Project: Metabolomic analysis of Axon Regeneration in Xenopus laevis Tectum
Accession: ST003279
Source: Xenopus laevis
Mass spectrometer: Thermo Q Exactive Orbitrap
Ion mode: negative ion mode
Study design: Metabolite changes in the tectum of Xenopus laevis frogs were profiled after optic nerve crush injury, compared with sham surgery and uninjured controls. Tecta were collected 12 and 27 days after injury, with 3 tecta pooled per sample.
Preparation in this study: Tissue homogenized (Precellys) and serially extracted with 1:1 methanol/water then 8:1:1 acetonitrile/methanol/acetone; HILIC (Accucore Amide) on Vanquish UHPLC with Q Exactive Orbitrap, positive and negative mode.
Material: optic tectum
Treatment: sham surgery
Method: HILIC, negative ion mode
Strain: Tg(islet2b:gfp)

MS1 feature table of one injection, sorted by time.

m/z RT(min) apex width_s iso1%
179.9022 2.21 1.5e4 4 -
192.9285 2.21 1.5e4 4 -
467.7160 2.21 1.4e4 5 -
471.7100 2.21 1.4e4 12 -
311.1692 2.21 1.4e4 4 -
159.8444 2.21 1.4e4 3 -
277.1309 2.21 1.4e4 4 -
126.8800 2.21 1.3e4 6 -
209.0614 2.21 1.3e4 4 -
332.9224 2.21 1.3e4 4 -
504.7115 2.21 1.3e4 4 -
177.8442 2.21 1.3e4 4 -
161.8491 2.21 1.3e4 4 -
185.8652 2.21 1.3e4 5 -
170.9435 2.21 1.3e4 5 -
108.9345 2.21 1.3e4 4 -
264.9348 2.21 1.2e4 4 -
169.8733 2.21 1.2e4 4 -
249.0995 2.21 1.2e4 4 -
179.8415 2.21 1.2e4 4 -
339.2004 2.21 1.2e4 4 -
107.9846 2.21 1.2e4 4 -
265.8512 2.21 1.2e4 5 -
384.9357 2.21 1.2e4 5 -
245.9475 2.21 1.2e4 4 -
117.0183 2.21 1.2e4 5 -
263.1153 2.21 1.2e4 4 -
163.8462 2.21 1.2e4 4 -
92.9268 2.21 1.1e4 5 -
104.9527 2.21 1.1e4 5 -
346.1872 2.21 1.1e4 4 -
408.1794 2.21 1.1e4 4 -
236.0808 2.21 1.1e4 5 -
258.8193 2.21 1.0e4 6 -
215.8683 2.21 1.0e4 4 -
459.1769 2.21 1.0e4 6 -
179.8395 2.21 1.0e4 6 -
238.0930 2.21 1.0e4 5 -
239.7604 2.21 9.7e3 5 -
152.9247 2.21 9.7e3 6 -
172.0812 2.21 9.3e3 7 -
105.0182 2.21 9.2e3 4 -
253.8270 2.21 8.7e3 4 -
214.8797 2.21 8.5e3 4 -
256.8224 2.21 8.4e3 4 -
273.8276 2.21 8.4e3 4 -
309.0667 2.21 8.4e3 5 -
224.0772 2.21 8.3e3 4 -
264.1358 2.21 8.1e3 12 -
210.8837 2.21 7.9e3 5 -
222.8297 2.21 7.9e3 4 -
157.8623 2.21 7.8e3 7 -
182.8995 2.21 7.7e3 5 -
395.1762 2.21 7.6e3 5 -
249.9422 2.21 7.5e3 4 -
248.8873 2.21 7.4e3 4 -
188.9327 2.21 7.4e3 6 -
447.6728 2.21 7.1e3 6 -
154.9228 2.21 6.9e3 8 -
211.8306 2.21 6.9e3 4 -
146.9651 2.21 6.8e3 4 -
502.7146 2.21 6.8e3 5 -
789.5393 2.21 6.6e3 12 -
89.0232 2.21 6.6e3 4 -
229.7909 2.21 6.5e3 5 -
131.0353 2.21 6.3e3 12 -
115.0026 2.21 6.3e3 5 -
100.9038 2.21 6.2e3 16 -
301.1002 2.21 6.1e3 4 -
179.8633 2.21 6.1e3 21 -
275.8244 2.21 6.1e3 7 -
267.9532 2.21 6.0e3 3 -
144.9226 2.21 6.0e3 12 -
486.0689 2.21 5.8e3 6 -
258.9163 2.21 5.8e3 3 -
162.9816 2.25 1.4e5 27 -
84.9894 2.25 2.0e4 9 -
172.0904 2.26 2.7e4 13 -
134.8671 2.30 1.2e4 6 -
287.1518 2.30 6.4e3 6 -
138.8592 2.33 1.3e5 3 -
187.8606 2.33 1.3e5 6 -
257.8195 2.33 1.2e5 4 -
255.8224 2.33 1.1e5 6 -
123.9011 2.33 9.7e4 5 -
173.0845 2.33 8.0e4 3 10
189.8576 2.33 7.9e4 4 -
190.9280 2.33 7.0e4 5 -
68.9945 2.33 6.3e4 15 -
172.0835 2.33 4.9e4 10 -
172.0912 2.33 4.7e4 7 -
191.0000 2.33 4.4e4 6 -
443.6788 2.33 4.1e4 4 -
142.8958 2.33 3.6e4 6 -
186.0015 2.33 3.6e4 8 -
259.8166 2.33 3.4e4 5 -
156.0559 2.33 2.9e4 12 11
178.8799 2.33 2.9e4 3 -
260.1408 2.33 2.7e4 5 -
172.8673 2.33 2.4e4 5 -
187.1066 2.33 2.2e4 6 -
161.8417 2.33 2.1e4 6 -
166.8325 2.33 2.0e4 6 -
445.6759 2.33 1.7e4 4 -
189.9311 2.33 1.6e4 4 -
469.7131 2.33 1.4e4 6 -
182.8962 2.33 1.4e4 5 -
249.0995 2.33 1.4e4 5 -
146.9378 2.33 1.3e4 6 -
173.0937 2.33 1.3e4 8 -
180.8780 2.33 1.1e4 13 -
245.9474 2.33 1.1e4 5 -
179.9022 2.33 9.9e3 5 -
387.0784 2.33 9.8e3 7 -
126.8800 2.33 8.4e3 5 -
159.8445 2.33 8.0e3 7 -
172.0799 2.33 7.9e3 13 -
306.9670 2.33 7.7e3 16 -
288.0884 2.33 7.7e3 10 -
179.8397 2.33 7.2e3 10 -
222.8112 2.33 7.0e3 6 -
188.8609 2.33 6.6e3 9 -
124.9540 2.33 6.1e3 6 -
409.1919 2.33 5.8e3 12 -
128.9586 2.35 4.5e4 5 -
180.9726 2.35 4.3e4 6 -
248.9607 2.35 2.6e4 6 -
129.9749 2.35 2.5e4 3 -
316.9483 2.35 1.6e4 5 -
102.9557 2.35 1.1e4 3 -
179.8415 2.35 1.1e4 5 -
181.8370 2.35 8.6e3 12 -
789.5664 2.35 7.2e3 5 -
163.8463 2.35 5.9e3 9 -
180.8131 2.35 5.7e3 9 -
82.9529 2.40 1.2e5 12 -
139.0010 2.40 9.6e4 10 -
194.9882 2.40 3.4e4 44 -
138.0047 2.40 2.6e4 6 -
156.0559 2.40 2.3e4 10 -
131.0353 2.40 6.3e3 6 -
138.8592 2.45 6.5e4 4 -
189.8576 2.45 3.9e4 3 -
68.9944 2.52 5.7e4 7 -
173.0844 2.52 4.9e4 4 -
159.8687 2.52 3.7e4 6 -
259.8166 2.52 2.5e4 12 -
138.0046 2.52 1.7e4 5 -
195.8155 2.52 1.3e4 10 -
172.1089 2.52 9.1e3 6 -
467.7161 2.52 8.9e3 5 -
172.0805 2.54 7.2e3 14 -
471.7100 2.54 5.8e3 6 66
107.9927 2.56 3.6e4 9 -
123.9011 2.58 1.1e5 14 -
139.0010 2.58 7.3e4 4 -
142.8958 2.58 3.2e4 16 -
191.0000 2.58 2.4e4 13 -
138.0047 2.58 1.9e4 23 -
102.9557 2.58 1.1e4 7 -
105.0182 2.58 1.0e4 10 -
222.8298 2.58 9.5e3 8 -
288.0878 2.58 8.7e3 4 -
312.7316 2.58 7.9e3 7 -
87.7302 2.58 7.5e3 8 -
314.7293 2.58 6.3e3 7 -
218.0878 2.58 5.8e3 17 -
164.8355 2.59 1.4e5 9 -
207.8365 2.59 1.3e5 8 2
205.8394 2.59 1.3e5 9 -
187.8606 2.59 1.1e5 7 2
190.9281 2.59 8.2e4 6 -
128.9587 2.59 4.2e4 8 -
180.8992 2.59 4.0e4 6 -
170.8703 2.59 3.5e4 8 -
158.8460 2.59 3.5e4 9 -
180.9726 2.59 3.2e4 6 -
172.8673 2.59 2.1e4 8 -
248.9607 2.59 2.1e4 12 -
146.9379 2.59 1.6e4 5 -
129.9749 2.59 1.3e4 9 -
182.8962 2.59 1.3e4 7 -
191.8547 2.59 9.9e3 7 -
163.8463 2.59 9.8e3 7 -
161.8492 2.59 9.7e3 8 -
215.8683 2.59 9.2e3 7 -
275.8245 2.59 9.2e3 7 -
273.8277 2.59 9.1e3 8 -
203.8441 2.59 8.6e3 8 -
185.8653 2.59 8.6e3 9 -
196.9467 2.59 8.5e3 12 -
214.8798 2.59 8.5e3 4 -
192.9285 2.59 7.6e3 12 -
159.8593 2.59 6.1e3 10 -
249.9421 2.59 6.0e3 8 -
157.8714 2.61 1.0e5 6 -
196.8110 2.61 5.4e4 19 9
156.0560 2.61 2.2e4 7 -
166.8326 2.61 1.5e4 9 -
316.9483 2.61 1.2e4 8 -
